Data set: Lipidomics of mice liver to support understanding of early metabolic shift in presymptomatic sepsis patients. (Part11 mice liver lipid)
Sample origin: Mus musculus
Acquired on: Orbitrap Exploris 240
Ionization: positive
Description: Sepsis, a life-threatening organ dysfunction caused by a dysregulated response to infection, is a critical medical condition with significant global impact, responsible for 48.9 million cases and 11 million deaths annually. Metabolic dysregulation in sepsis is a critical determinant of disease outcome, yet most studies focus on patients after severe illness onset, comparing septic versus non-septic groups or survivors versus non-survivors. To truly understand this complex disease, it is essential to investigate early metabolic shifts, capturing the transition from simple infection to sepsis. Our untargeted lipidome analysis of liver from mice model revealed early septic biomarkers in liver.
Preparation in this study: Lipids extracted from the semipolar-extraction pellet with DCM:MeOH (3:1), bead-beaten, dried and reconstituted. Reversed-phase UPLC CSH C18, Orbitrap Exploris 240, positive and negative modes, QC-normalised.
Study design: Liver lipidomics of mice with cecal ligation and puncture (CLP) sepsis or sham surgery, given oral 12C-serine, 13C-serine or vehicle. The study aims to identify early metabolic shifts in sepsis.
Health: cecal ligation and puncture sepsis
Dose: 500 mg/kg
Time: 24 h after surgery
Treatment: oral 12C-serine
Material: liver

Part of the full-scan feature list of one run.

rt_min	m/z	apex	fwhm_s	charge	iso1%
0.74	397.201	5.7e6	3	1	27
0.74	203.086	3.7e6	3	-	-
0.74	502.316	3.7e6	3	1	43
0.74	446.253	3.1e6	3	1	37
0.75	736.354	2.3e6	3	1	52
0.75	223.064	2.2e6	4	-	-
0.76	250.119	7.1e6	3	-	-
0.76	498.804	1.9e6	3	-	-
0.94	518.324	1.9e6	5	1	29
0.99	568.340	6.2e7	4	1	33
1.03	544.340	4.4e7	4	1	31
1.03	526.293	1.8e7	4	1	29
1.05	494.324	6.1e6	4	1	29
1.07	520.340	1.6e8	3	1	28
1.07	297.082	6.6e6	3	-	-
1.07	542.322	5.3e6	3	1	32
1.07	223.064	4.4e6	3	-	-
1.07	570.356	3.7e6	3	1	30
1.07	389.112	3.6e6	3	1	32
1.07	434.170	3.3e6	3	1	33
1.07	299.062	2.5e6	3	1	19
1.07	202.078	2.3e6	5	1	11
1.07	371.101	2.3e6	3	1	27
1.08	502.293	9.0e6	3	1	28
1.11	478.293	4.7e6	3	1	26
1.16	546.356	5.3e6	3	1	31
1.22	282.279	2.8e6	3	1	18
1.33	522.355	2.5e7	4	1	29
1.34	496.340	2.2e8	4	1	27
1.34	518.322	9.0e6	3	1	25
1.34	634.291	4.4e6	4	1	29
1.34	1015.630	2.2e6	3	1	57
1.34	534.296	2.1e6	3	1	30
1.39	529.399	1.1e7	4	1	29
1.41	454.293	2.1e7	4	1	23
1.41	202.078	2.1e6	8	1	15
1.42	463.131	2.6e7	4	1	39
1.42	508.188	1.7e7	3	1	43
1.42	371.101	1.2e7	4	1	32
1.42	297.082	1.1e7	4	-	-
1.42	445.120	9.7e6	4	1	38
1.42	223.064	9.5e6	4	-	-
1.42	480.157	5.4e6	4	1	44
1.42	299.062	4.4e6	3	-	-
1.42	501.087	2.8e6	4	1	38
1.42	485.113	2.7e6	4	1	40
1.42	298.082	2.1e6	4	-	-
1.42	522.204	1.9e6	4	1	45
1.43	604.363	2.9e6	4	1	43
1.43	531.274	1.8e6	4	1	46
1.48	480.309	7.3e6	4	1	26
1.90	524.371	7.3e7	5	1	29
1.98	298.347	1.8e6	4	1	23
2.00	554.176	7.7e7	4	1	50
2.00	371.101	6.4e7	4	1	30
2.00	482.324	2.5e7	4	1	28
2.00	582.207	2.0e7	4	1	50
2.00	537.149	1.7e7	4	1	52
2.00	519.139	6.4e6	4	1	44
2.00	355.070	4.5e6	4	1	28
2.00	202.078	3.2e6	5	1	13
2.00	596.223	3.0e6	4	1	57
2.00	223.064	2.6e6	4	-	-
2.00	575.105	2.4e6	4	1	52
2.03	284.331	4.0e6	3	1	21
2.15	686.574	1.1e7	5	1	41
2.15	353.266	5.9e6	3	1	21
2.15	745.514	5.2e6	3	1	46
2.15	685.577	2.7e6	5	-	-
2.16	691.529	9.4e6	5	1	39
2.16	415.237	3.9e6	5	1	23
2.16	707.503	2.4e6	5	1	42
2.16	690.532	2.1e6	5	-	-
2.19	714.605	2.5e6	6	-	-
2.20	742.637	1.8e6	7	1	45
2.22	371.101	2.5e6	5	1	33
2.24	440.410	4.4e7	4	1	29
2.50	406.252	4.7e7	3	1	30
2.51	405.245	2.1e7	5	-	-
2.90	445.120	4.2e6	5	1	38
2.90	649.124	3.5e6	5	1	48
2.90	594.158	2.2e6	5	-	-
2.90	670.242	1.9e6	5	1	53
2.92	628.195	1.6e8	4	1	58
2.92	656.226	1.4e7	5	1	62
2.92	371.101	1.4e7	4	1	34
2.92	223.064	9.0e6	5	-	-
2.92	611.168	7.6e6	4	1	60
2.92	202.078	5.5e6	3	-	-
2.92	593.158	3.5e6	5	-	-
3.14	381.298	1.7e7	3	1	26
3.14	742.637	1.0e7	3	1	45
3.14	747.592	5.9e6	5	1	45
3.14	801.576	5.2e6	3	1	48
3.14	443.268	3.1e6	6	1	27
3.14	741.640	2.4e6	3	-	-
3.14	739.606	2.4e6	3	1	46
3.14	763.565	1.8e6	5	1	46
3.22	445.120	4.2e6	4	1	43
3.22	522.204	3.6e6	4	1	42
3.27	468.441	2.4e7	4	1	31
3.44	723.588	2.0e6	4	1	44
3.44	362.298	1.9e6	4	2	45
3.56	538.145	5.4e6	3	1	47
3.56	521.118	4.4e6	3	1	48
3.63	723.588	1.8e6	4	1	46
3.67	532.391	6.0e6	5	1	34
3.67	459.302	2.3e6	3	1	29
3.67	476.329	2.2e6	5	1	33
3.67	504.360	2.0e6	5	1	34
3.71	540.426	7.1e6	4	1	31
3.73	731.246	1.3e7	4	1	74
3.73	724.143	2.6e6	4	-	-
3.73	725.141	2.1e6	4	1	52
3.74	702.213	2.5e8	4	1	65
3.74	730.245	1.6e7	4	-	-
3.74	723.142	3.4e6	4	-	-
3.74	667.177	3.2e6	4	-	-
3.74	744.261	3.0e6	4	1	63
3.74	445.120	2.6e6	5	1	33
3.74	668.177	2.4e6	4	-	-
3.74	685.186	2.2e6	4	-	-
3.74	371.101	2.2e6	4	-	-
3.74	707.169	2.0e6	4	1	61
3.75	758.276	2.9e6	5	1	66
3.75	593.158	2.2e6	5	1	59
3.76	202.078	4.7e6	4	1	9
3.91	338.342	1.9e6	4	1	23
4.15	596.223	1.0e7	4	1	53
4.31	422.248	2.0e6	5	1	31
4.34	762.180	2.0e6	7	1	68
4.45	552.197	2.7e6	5	1	49
4.49	801.552	4.1e6	4	1	52
4.49	822.482	4.0e6	5	1	56
4.49	829.584	2.6e6	4	1	56
4.54	612.163	8.4e6	5	1	58
4.72	828.553	1.9e6	6	1	60
4.74	776.232	1.9e8	5	1	72
4.74	818.280	2.4e6	5	1	74
4.74	742.195	2.1e6	5	1	61
4.74	741.195	2.0e6	5	-	-
4.75	804.264	1.3e7	5	1	73
4.75	832.295	3.3e6	5	1	78
4.75	797.161	2.9e6	5	1	76
4.76	202.078	5.9e6	5	1	8
4.79	726.530	4.4e6	5	1	48
4.79	670.468	4.4e6	4	1	44
4.91	762.180	3.8e6	5	1	74
4.97	754.538	2.8e6	9	1	47
5.01	568.457	2.4e6	5	1	36
5.05	804.554	4.0e6	7	1	49
5.16	778.538	1.8e6	7	1	44
5.25	780.554	2.9e7	6	1	50
5.28	762.180	3.0e6	5	1	66
5.34	804.553	2.1e7	7	1	50
5.34	808.512	5.1e6	6	1	50
5.36	854.569	3.9e6	7	1	55
5.40	670.242	1.2e7	5	1	61
5.51	876.560	7.5e6	6	1	50
5.51	859.533	2.0e6	5	1	51
5.51	754.538	1.8e6	7	1	45
5.60	738.507	2.6e6	7	1	47
5.67	830.569	4.5e7	7	1	55
5.68	902.575	3.6e6	6	1	52
5.69	784.514	3.7e6	7	1	55
5.70	762.507	8.9e6	6	1	47
5.70	852.557	4.6e6	7	1	49
5.71	780.554	2.4e7	6	1	50
5.73	730.538	1.3e7	8	1	45
5.73	686.182	5.9e6	6	1	64
5.77	804.553	4.0e6	8	1	53
5.87	626.216	3.7e6	6	1	58
5.92	792.553	2.8e6	7	1	55
5.95	756.553	1.6e8	7	1	46
5.95	778.535	7.4e6	8	1	46
6.05	806.569	5.5e7	7	1	51
6.05	788.522	8.4e6	7	1	52
6.05	828.552	3.1e6	6	1	43
6.06	780.553	5.1e7	7	1	49
6.06	802.536	2.8e6	5	1	54
6.13	738.507	5.8e6	6	1	42
6.13	907.314	3.3e6	6	1	79
6.13	906.313	3.2e6	7	-	-
6.14	850.251	1.1e8	7	1	82
6.14	878.282	9.6e6	6	1	79
6.14	202.078	3.6e6	16	1	11
6.14	892.299	1.9e6	7	1	83
6.16	832.584	2.2e6	8	1	52
6.17	762.507	2.0e6	7	1	37
6.27	730.245	2.0e6	6	1	71
6.29	702.214	3.4e6	6	1	66
6.31	804.551	7.2e6	7	1	47
6.32	782.569	1.5e8	7	1	49
6.32	698.499	3.2e6	6	1	49
6.32	754.562	2.6e6	7	1	59
6.33	768.554	2.4e6	7	1	54
6.38	714.507	6.0e6	7	1	47
6.52	730.245	1.1e7	6	1	66
6.53	744.261	2.7e6	7	1	73
6.53	723.143	2.4e6	5	1	65
6.54	707.169	3.0e6	6	1	61
6.55	702.214	1.3e7	7	1	61
6.55	595.137	2.4e6	7	1	53
6.58	738.507	8.3e6	10	1	47
6.58	778.535	2.4e6	8	1	42
6.58	759.589	2.0e6	5	1	58
6.59	756.554	9.7e7	7	1	47
6.59	794.569	4.0e6	8	1	53
6.59	776.522	2.6e6	7	1	45
6.61	369.352	5.0e6	10	1	30
6.62	744.554	3.9e7	7	1	46
6.62	790.537	4.7e6	6	1	51
6.65	764.522	1.2e7	10	1	51
6.69	703.575	1.2e8	8	1	43
6.69	725.556	5.7e6	5	1	41
6.71	714.506	9.6e6	10	-	-
6.73	844.525	1.2e7	11	1	49
6.73	829.054	2.6e6	10	-	-
6.74	828.551	4.0e7	11	-	-
6.74	715.510	4.4e6	10	-	-
6.74	1262.818	1.9e6	9	-	-
6.75	825.543	4.9e6	8	2	86
6.75	818.561	3.5e6	4	-	-
6.75	817.559	3.1e6	8	-	-
6.75	1228.323	1.9e6	8	2	182
6.76	203.086	3.5e6	10	-	-
6.76	1220.339	2.6e6	8	2	202
6.77	806.569	2.1e9	8	1	50
6.77	740.522	2.4e7	7	1	44
6.77	201.646	2.8e6	7	-	-
6.77	1231.332	2.6e6	7	1	75
6.77	928.591	2.2e6	8	1	56
6.78	202.078	1.9e7	8	1	14
6.78	818.059	3.5e6	8	-	-
6.80	890.522	2.9e6	10	1	60
6.80	846.530	2.7e6	10	-	-
6.80	1231.834	2.5e6	7	2	78
6.81	829.554	2.1e7	12	1	32
6.81	770.570	1.1e7	9	1	49
6.82	422.762	1.9e6	8	-	-
6.84	706.539	4.8e6	8	1	41
6.96	738.647	4.2e6	9	1	48
6.97	832.585	1.2e8	10	1	53
6.97	854.567	6.9e6	9	1	50
7.00	836.544	1.5e7	8	1	52
7.15	744.260	1.1e7	7	1	71
7.18	754.536	6.9e6	7	1	42
7.20	732.554	1.5e8	9	1	45
7.20	792.553	4.7e6	6	1	58
7.20	536.165	3.2e6	7	1	45
7.21	909.545	3.4e6	6	1	50
7.23	932.621	3.4e6	7	1	54
7.24	904.591	9.3e7	7	1	55
7.24	887.564	2.2e7	7	1	62
7.24	627.535	1.7e7	7	1	45
7.25	931.610	2.2e6	10	-	-
7.26	858.599	9.4e6	7	1	53
7.27	202.078	2.0e7	10	-	-
7.28	782.569	2.1e9	8	1	49
7.28	764.522	6.7e8	8	1	49
7.28	930.607	3.8e6	8	-	-
7.28	623.502	3.6e6	5	1	47
7.28	889.569	3.4e6	8	-	-
7.30	203.086	4.4e6	9	-	-
7.31	793.023	2.0e6	11	-	-
7.32	203.081	2.4e6	10	-	-
7.32	802.474	2.2e6	12	-	-
7.33	786.504	7.3e6	12	1	47
7.33	837.611	2.5e6	10	-	-
7.36	804.551	2.1e7	14	1	53
7.36	820.524	6.1e6	14	1	54
7.45	830.567	1.3e7	7	1	58
7.46	846.541	3.9e6	8	1	50
7.47	808.585	2.4e8	12	1	51
7.47	705.591	1.0e7	7	1	44
7.47	760.201	3.1e6	6	1	75
7.48	766.562	2.9e6	8	1	49
7.48	853.229	1.8e6	5	1	79
7.50	880.590	6.9e6	7	1	43
7.50	820.584	5.4e6	8	1	60
7.51	790.538	9.6e7	8	1	49
7.51	852.231	2.6e6	6	-	-
7.51	577.519	2.1e6	6	-	-
7.53	812.544	2.4e7	6	1	51
7.53	1159.335	2.7e6	11	-	-
7.53	700.575	2.4e6	9	-	-
7.53	603.533	2.3e6	5	-	-
7.55	770.565	2.7e6	3	-	-
7.56	758.497	2.6e7	8	1	48
7.56	758.478	2.5e7	10	1	54
7.56	777.541	6.2e6	12	1	53
7.56	759.455	5.2e6	3	-	-
7.56	761.624	1.9e6	7	-	-
7.57	227.448	2.2e6	7	-	-
7.58	202.078	3.8e7	8	1	14
7.58	203.086	7.8e6	6	-	-
7.58	1149.345	6.1e6	10	-	-
7.58	398.762	2.7e6	10	-	-
7.59	760.485	3.8e6	10	-	-
7.60	758.569	4.4e9	10	1	47
7.60	1148.843	9.9e6	10	-	-
7.60	1156.322	4.7e6	10	-	-
7.61	834.598	7.6e6	14	1	50
7.61	778.047	7.5e6	9	-	-
7.61	1150.344	2.1e6	5	-	-
7.62	770.061	6.3e6	11	-	-
7.63	1148.338	6.2e6	9	-	-
7.63	1156.828	5.7e6	9	2	81
7.63	1149.840	3.8e6	9	-	-
7.65	769.556	5.4e6	12	1	53
7.65	1159.831	3.8e6	10	2	76
7.66	780.551	4.1e7	16	1	50
7.66	781.056	3.1e6	8	-	-
7.66	1182.830	2.5e6	5	2	100
7.67	796.525	9.6e6	11	1	49
7.67	842.521	3.4e6	14	-	-
7.69	690.508	3.9e6	7	-	-
7.70	848.542	1.9e6	8	-	-
7.80	806.567	2.5e7	14	1	48
7.80	700.234	4.1e6	7	1	67
7.80	823.545	2.8e6	12	1	51
7.81	788.543	2.2e6	8	1	41
7.83	784.585	6.1e8	10	1	50
7.83	820.585	1.5e7	7	1	47
7.83	834.600	9.0e6	8	1	55
7.83	762.504	7.0e6	10	1	45
7.84	740.522	2.2e8	8	1	47
7.84	1480.038	8.3e6	6	1	89
7.85	822.541	6.2e6	13	-	-
7.85	813.609	1.8e6	8	1	68
7.86	778.472	1.8e6	9	-	-
7.96	792.591	2.4e6	11	1	52
8.02	924.270	7.1e7	8	1	91
8.03	980.333	3.5e6	9	1	92
8.05	952.301	6.1e6	8	1	90
8.07	788.520	3.3e6	13	1	54
8.08	766.538	5.9e7	14	1	48
8.09	830.567	2.1e6	15	1	57
8.11	775.595	3.2e6	9	1	46
8.11	906.606	3.0e6	8	1	52
8.12	796.585	4.3e6	10	1	50
8.13	753.613	5.4e7	9	1	45
8.14	834.600	4.7e6	9	1	55
8.14	852.230	3.1e6	8	1	74
8.14	1482.053	2.1e6	6	1	89
8.15	752.607	3.6e6	9	-	-
8.15	818.607	3.1e6	8	1	50
8.15	832.582	1.8e6	11	-	-
8.18	716.522	1.9e8	8	1	44
8.18	808.585	3.7e7	13	1	53
8.18	810.599	3.4e7	8	1	46
8.19	784.585	2.5e8	8	1	48
8.19	746.569	1.8e7	9	1	44
8.19	738.504	8.0e6	8	1	43
8.19	1432.038	7.4e6	7	1	89
8.19	766.575	5.0e6	8	1	56
8.19	792.551	2.7e6	8	1	47
8.20	754.475	1.8e6	8	1	36
8.22	806.567	1.5e7	10	1	49
8.22	822.540	3.2e6	10	1	61
8.25	748.528	4.5e6	9	1	48
8.41	627.439	3.0e6	9	1	42
8.42	796.585	9.0e6	9	1	48
8.42	611.465	3.1e6	9	1	42
8.42	606.509	2.2e6	9	1	45
8.42	778.538	2.2e6	9	1	50
8.43	742.538	3.8e7	10	1	45
8.43	772.585	6.5e6	11	1	47
8.43	764.520	2.7e6	11	1	46
8.64	768.590	2.7e6	12	1	51
8.68	766.538	5.3e6	14	1	49
8.79	772.585	1.1e7	12	1	48
8.82	794.606	2.9e6	15	1	53
8.91	632.525	5.3e6	9	1	45
8.91	637.480	4.8e6	7	1	44
8.91	653.454	4.4e6	7	1	40
8.91	660.557	2.5e6	7	1	47
8.95	724.527	7.0e6	9	1	44
8.95	798.601	2.3e6	13	1	53
8.97	810.601	1.4e7	9	1	52
8.99	744.590	2.0e6	9	1	42
9.00	731.606	9.7e6	8	1	45
9.01	834.600	4.2e8	9	1	52
9.01	856.582	2.4e7	9	1	51
9.01	872.556	6.7e6	9	1	46
9.02	202.078	4.1e6	8	1	12
9.04	754.538	3.8e6	9	1	50
9.06	768.554	2.1e6	12	1	46
9.07	750.543	2.5e6	12	1	47
9.08	860.616	5.4e6	10	1	53
9.10	734.569	4.6e7	10	1	44
9.10	756.550	2.9e6	9	1	45
9.35	810.601	4.2e6	11	1	57
9.42	782.567	4.3e7	13	1	46
9.42	682.541	6.3e6	10	1	46
9.42	779.559	3.5e6	9	2	90
9.42	1151.863	3.0e6	8	2	94
9.43	760.585	1.1e9	11	1	47
9.43	798.541	1.0e7	12	1	49
9.43	202.078	7.8e6	11	1	10
